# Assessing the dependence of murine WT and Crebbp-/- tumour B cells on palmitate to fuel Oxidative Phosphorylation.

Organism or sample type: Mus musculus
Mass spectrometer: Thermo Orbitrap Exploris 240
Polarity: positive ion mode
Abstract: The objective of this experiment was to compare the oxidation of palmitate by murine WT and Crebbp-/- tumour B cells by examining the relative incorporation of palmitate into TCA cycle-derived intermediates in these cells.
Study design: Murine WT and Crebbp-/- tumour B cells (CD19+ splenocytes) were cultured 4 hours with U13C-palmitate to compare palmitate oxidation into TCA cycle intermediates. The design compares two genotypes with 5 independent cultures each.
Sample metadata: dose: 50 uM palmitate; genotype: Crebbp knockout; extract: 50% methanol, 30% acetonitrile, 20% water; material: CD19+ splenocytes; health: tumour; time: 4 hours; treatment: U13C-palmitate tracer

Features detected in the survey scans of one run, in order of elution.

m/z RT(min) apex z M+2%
772.112 9.04 6.6e4 - -
648.569 9.04 6.3e4 - -
326.997 9.04 6.2e4 - -
401.195 9.04 5.7e4 - -
225.123 9.04 5.7e4 - -
213.095 9.05 6.3e5 - -
706.103 9.05 6.2e5 1 -
343.012 9.05 5.0e5 - -
446.047 9.05 4.9e5 - -
212.089 9.05 4.5e5 - -
466.021 9.05 4.5e5 - -
494.134 9.05 4.1e5 1 -
490.074 9.05 2.7e5 - -
847.122 9.05 2.7e5 - -
587.066 9.05 2.1e5 - -
431.092 9.05 1.9e5 - -
607.040 9.05 1.8e5 - -
778.599 9.05 1.4e5 - -
564.202 9.05 1.1e5 - -
589.029 9.05 1.0e5 - -
168.069 9.05 9.8e4 - -
207.107 9.05 6.1e4 - -
482.405 9.05 5.3e4 - -
559.158 9.07 7.2e5 1 -
214.099 9.07 5.7e5 - -
212.101 9.07 5.6e5 - -
349.055 9.07 5.0e5 1 -
804.080 9.07 2.4e5 - -
262.103 9.07 1.3e5 - -
184.079 9.07 1.3e5 - -
544.011 9.07 6.9e4 - -
335.104 9.07 6.0e4 - -
98.071 9.07 5.4e4 - -
136.062 9.08 4.7e5 - -
663.061 9.08 2.8e5 - -
545.987 9.08 2.3e5 - -
687.006 9.08 1.1e5 - -
212.053 9.08 1.0e5 - -
544.024 9.08 7.9e4 - -
458.182 9.08 7.2e4 - -
422.979 9.10 2.2e5 - -
247.094 9.10 2.1e5 - -
212.105 9.10 1.8e5 - -
299.970 9.10 1.7e5 - -
643.965 9.10 9.3e4 - -
401.918 9.10 9.0e4 - -
500.969 9.10 8.2e4 - -
804.851 9.10 7.0e4 - -
502.945 9.12 4.7e5 - -
379.936 9.12 3.4e5 - -
457.927 9.12 1.2e5 - -
261.985 9.12 1.0e5 - -
600.922 9.12 9.7e4 - -
481.885 9.13 1.8e5 - -
240.003 9.13 8.8e4 - -
557.880 9.13 8.4e4 - -
533.934 9.13 7.5e4 - -
120.966 9.13 6.2e4 - -
359.962 9.13 5.7e4 - -
459.903 9.15 1.1e6 1 3
337.980 9.15 1.1e5 - -
599.836 9.16 9.2e4 - -
98.984 9.18 2.8e5 - -
314.075 9.18 1.1e5 - -
196.961 9.19 3.2e5 - -
116.011 9.19 1.9e5 - -
392.915 9.19 1.8e5 - -
409.942 9.19 1.4e5 - -
294.938 9.19 1.4e5 - -
507.918 9.19 1.4e5 - -
311.965 9.19 1.1e5 - -
490.892 9.19 1.0e5 - -
605.896 9.19 1.0e5 - -
703.872 9.19 7.3e4 - -
213.988 9.19 5.4e4 - -
324.059 9.21 3.7e5 1 -
400.901 9.21 1.9e5 - -
433.887 9.22 7.6e5 - -
653.787 9.22 1.1e5 - -
588.869 9.22 8.2e4 - -
194.085 9.24 4.1e5 - -
573.820 9.24 1.2e5 - -
658.742 9.24 7.7e4 - -
612.814 9.24 6.4e4 - -
629.841 9.25 1.1e5 - -
218.943 9.25 6.7e4 - -
514.838 9.27 2.2e5 - -
531.864 9.29 1.9e5 - -
279.686 9.29 1.3e5 2 -
556.794 9.29 1.2e5 - -
243.026 9.29 6.1e4 - -
654.771 9.30 1.9e5 - -
414.897 9.33 9.6e4 - -
476.827 9.33 7.2e4 - -
438.843 9.35 7.1e5 1 5
336.894 9.35 6.0e5 - -
353.921 9.35 2.0e5 - -
416.882 9.35 6.7e4 - -
540.834 9.36 9.1e4 - -
415.885 9.36 6.8e4 - -
